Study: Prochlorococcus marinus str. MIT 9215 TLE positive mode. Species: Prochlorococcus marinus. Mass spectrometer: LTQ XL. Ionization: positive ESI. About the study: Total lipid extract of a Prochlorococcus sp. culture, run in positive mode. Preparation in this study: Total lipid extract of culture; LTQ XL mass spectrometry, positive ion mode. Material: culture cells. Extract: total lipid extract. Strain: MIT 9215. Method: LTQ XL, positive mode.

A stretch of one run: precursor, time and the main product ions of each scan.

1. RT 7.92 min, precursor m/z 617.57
m/z  I(rel)
176.9422  8
205.1821  8
223.2433  10
235.2946  7
251.2361  11
265.2836  58
279.3334  25
291.1812  7
293.3128  7
301.2923  12
317.9476  10
319.3132  11
335.2974  12
339.3408  31
341.2119  10
353.2853  22
355.3608  52
359.3432  8
445.5201  7
459.4930  24
507.5272  7
519.3253  10
525.5944  26
541.7459  10
543.5558  100
560.7586  26
561.6295  25
599.6390  22

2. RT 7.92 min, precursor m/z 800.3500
m/z  I(rel)
339.3143  100
603.5670  61
621.4691  79

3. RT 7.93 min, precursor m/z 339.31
m/z  I(rel)
95.0819  8
97.0731  5
106.9671  7
109.0936  12
110.9316  4
121.0290  24
123.1154  6
135.0356  17
137.1084  4
139.1090  7
149.0974  14
151.0771  7
163.0409  17
165.1200  4
177.0904  10
181.0456  4
213.1618  3
247.2249  39
265.2524  100
283.3536  4
321.3179  4

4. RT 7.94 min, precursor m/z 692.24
m/z  I(rel)
285.2916  100
495.4593  75
511.9925  4
513.0217  20
659.3687  3

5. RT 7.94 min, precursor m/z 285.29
m/z  I(rel)
80.9118  43
83.0580  5
84.9956  11
92.9916  3
95.0101  86
96.9794  34
101.0990  3
103.1349  9
109.0502  51
110.9676  18
123.0290  72
137.0800  19
149.1036  5
151.1896  6
211.0463  64
229.1740  100

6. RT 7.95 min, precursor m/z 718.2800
m/z  I(rel)
285.2463  100
311.2426  78
521.4453  67
538.5227  5
539.2980  32

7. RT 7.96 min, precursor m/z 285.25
m/z  I(rel)
79.0016  4
80.8989  34
83.0456  7
85.0350  9
88.9641  5
93.0346  3
94.9428  64
97.0385  20
102.9855  11
109.0722  52
111.0320  26
117.0983  4
123.0084  42
137.1205  27
151.1159  5
211.1489  41
229.1496  100

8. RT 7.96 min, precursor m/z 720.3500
m/z  I(rel)
285.2403  100
286.2606  33
311.2291  63
312.2682  26
313.3481  22
521.4667  33
522.4954  36
523.5921  25
539.2239  30
540.5960  25

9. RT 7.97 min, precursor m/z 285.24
m/z  I(rel)
81.0051  30
82.0428  4
83.0870  9
85.0554  8
88.8833  5
92.9968  3
94.9829  80
95.9728  13
97.0394  33
98.0296  3
98.9419  5
103.1097  16
109.0498  53
110.0690  6
111.0553  20
116.9834  5
123.0802  39
123.9659  11
137.0780  24
138.0400  3
145.0981  4
150.8885  10
193.0508  10
211.1396  37
212.1389  15
229.1669  100
230.2236  41

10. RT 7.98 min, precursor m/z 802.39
m/z  I(rel)
339.3103  100
340.3484  37
341.3171  7
603.5449  37
604.5786  34
605.6757  5
621.4992  66
622.5069  56
623.5396  5
765.5786  4

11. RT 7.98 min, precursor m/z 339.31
m/z  I(rel)
93.0472  3
95.0336  14
97.0096  5
107.0746  11
109.0105  12
111.1184  8
120.9406  19
123.0871  6
125.0833  5
135.0795  23
136.0026  5
137.1376  7
139.1003  5
149.1053  17
151.1492  4
163.1167  12
165.1613  5
167.0605  4
177.0344  9
184.9757  3
191.1498  7
195.2104  4
213.0323  4
247.2738  50
248.2551  18
265.2932  100
283.0967  7
321.3986  4

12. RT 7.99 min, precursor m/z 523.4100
m/z  I(rel)
185.0032  42
202.9929  10
241.0187  100
241.9817  5
243.0431  16
305.0569  10
361.2919  55
362.2567  30
467.3060  34
505.5222  28
509.5181  4

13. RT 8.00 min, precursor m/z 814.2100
m/z  I(rel)
337.3401  9
339.3770  63
353.3994  66
355.3138  27
615.5303  18
616.5696  15
617.6558  100
633.5565  18
634.6845  19
635.5355  92
779.6664  4

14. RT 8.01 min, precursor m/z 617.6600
m/z  I(rel)
173.0026  6
209.2001  6
213.0979  5
261.2318  24
263.2435  6
265.2725  54
273.2716  7
279.1110  34
319.1096  21
324.3958  6
347.3287  12
355.4324  47
370.6763  12
384.4030  10
407.4492  9
416.7313  7
469.3890  7
473.0736  10
476.7255  5
524.9821  5
525.8828  12
533.5616  9
542.5817  10
543.6634  100
558.3447  7
560.5274  86
598.3358  6
599.7554  15

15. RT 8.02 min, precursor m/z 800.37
m/z  I(rel)
339.3333  100
603.5294  63
621.4874  81

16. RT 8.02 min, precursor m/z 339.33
m/z  I(rel)
95.0070  8
97.0628  5
107.0297  6
108.9738  14
110.9464  5
121.0599  19
123.0840  9
124.9869  4
135.0662  21
137.1216  5
139.0434  3
149.1592  16
151.1779  7
153.0014  5
163.1605  13
167.0943  4
177.1463  8
181.1944  4
191.2338  7
247.2318  45
265.2924  100
283.1378  11
321.4007  6

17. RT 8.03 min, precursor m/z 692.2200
m/z  I(rel)
285.2407  100
495.4350  79
513.0336  22

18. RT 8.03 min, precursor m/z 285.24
m/z  I(rel)
78.9313  8
80.9103  27
83.0342  12
84.9802  7
88.8970  4
95.0259  64
97.0564  28
102.9257  14
109.0621  47
111.0342  25
116.9269  12
123.0930  37
137.0473  28
151.1215  3
187.1259  4
193.1273  16
211.0516  42
229.1928  100

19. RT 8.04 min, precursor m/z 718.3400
m/z  I(rel)
285.2453  100
311.2645  75
521.4421  67
538.6119  5
539.3167  29

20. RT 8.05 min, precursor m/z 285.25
m/z  I(rel)
80.9363  29
82.9581  5
84.9915  5
88.9846  4
95.0543  58
97.0227  23
103.0003  11
109.0802  44
110.9141  20
117.0339  5
123.1063  38
131.1030  4
137.0057  16
159.0821  3
193.0689  4
211.1781  40
229.1598  100

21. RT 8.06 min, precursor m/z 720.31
m/z  I(rel)
285.2225  100
286.2325  38
287.2126  3
311.2324  63
312.2677  34
313.3482  28
521.4755  25
522.4919  41
523.5169  36
538.5680  3
539.2488  21
540.2764  27
541.3212  5
684.6363  4

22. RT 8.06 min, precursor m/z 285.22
m/z  I(rel)
79.0510  5
80.9504  28
81.9829  4
83.0012  11
85.0641  10
95.0344  51
96.0101  5
96.9933  19
102.9659  6
109.0697  52
110.0380  6
111.0405  17
117.0166  3
123.0150  33
137.0971  24
151.0515  4
193.2100  6
211.1894  42
212.1948  12
229.1877  100
230.2449  22

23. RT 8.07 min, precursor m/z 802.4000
m/z  I(rel)
339.3104  100
340.3587  42
341.3888  6
603.5701  33
604.5438  42
605.6738  5
621.4338  58
622.4844  61
623.5529  6
765.5113  3

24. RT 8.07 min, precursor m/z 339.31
m/z  I(rel)
95.0602  10
97.0599  4
107.0019  8
109.0865  17
110.0600  4
111.0075  6
121.0518  20
122.1643  4
123.0427  7
124.9339  6
135.0498  21
136.1414  4
137.1286  5
139.0592  8
149.0974  16
151.1320  7
153.0882  4
163.1287  12
165.0792  3
167.0972  5
181.1200  5
248.3069  15
265.2419  100
266.2968  25
283.2723  7

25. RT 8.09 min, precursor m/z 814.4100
m/z  I(rel)
337.3270  9
339.3137  65
353.2888  75
355.3537  38
615.6033  9
616.8485  20
617.6977  99
621.3271  3
633.4695  8
634.7609  22
635.5729  100
779.4281  5

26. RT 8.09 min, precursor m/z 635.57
m/z  I(rel)
261.2086  4
265.2184  5
279.3317  3
335.4117  4
353.2988  36
355.4341  3
542.6010  4
543.5925  36
560.3650  4
561.5766  9
599.7330  5
616.6856  12
617.6544  100

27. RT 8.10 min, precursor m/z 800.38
m/z  I(rel)
339.4089  100
603.5641  64
621.4894  84
765.6735  3

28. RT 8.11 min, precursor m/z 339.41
m/z  I(rel)
95.0068  11
97.0230  5
106.9705  4
108.9806  11
111.0119  9
121.1176  23
123.0910  7
125.0429  4
135.0791  24
137.1004  4
138.9708  3
149.1417  19
151.0597  5
163.0833  9
165.0971  6
167.1219  5
177.1298  7
191.1820  5
209.1861  3
247.2065  48
265.2332  100
283.1759  8

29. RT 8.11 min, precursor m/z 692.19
m/z  I(rel)
285.2544  100
495.4507  70
512.9402  24

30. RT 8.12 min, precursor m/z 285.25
m/z  I(rel)
78.8752  4
80.9131  47
83.0240  7
84.9784  15
88.9999  13
95.0614  100
97.0604  27
98.8835  5
103.0552  12
109.0522  70
111.0238  46
116.9682  4
123.0767  74
131.0577  9
135.0724  4
137.0672  33
151.1545  7
193.1373  14
211.1640  60
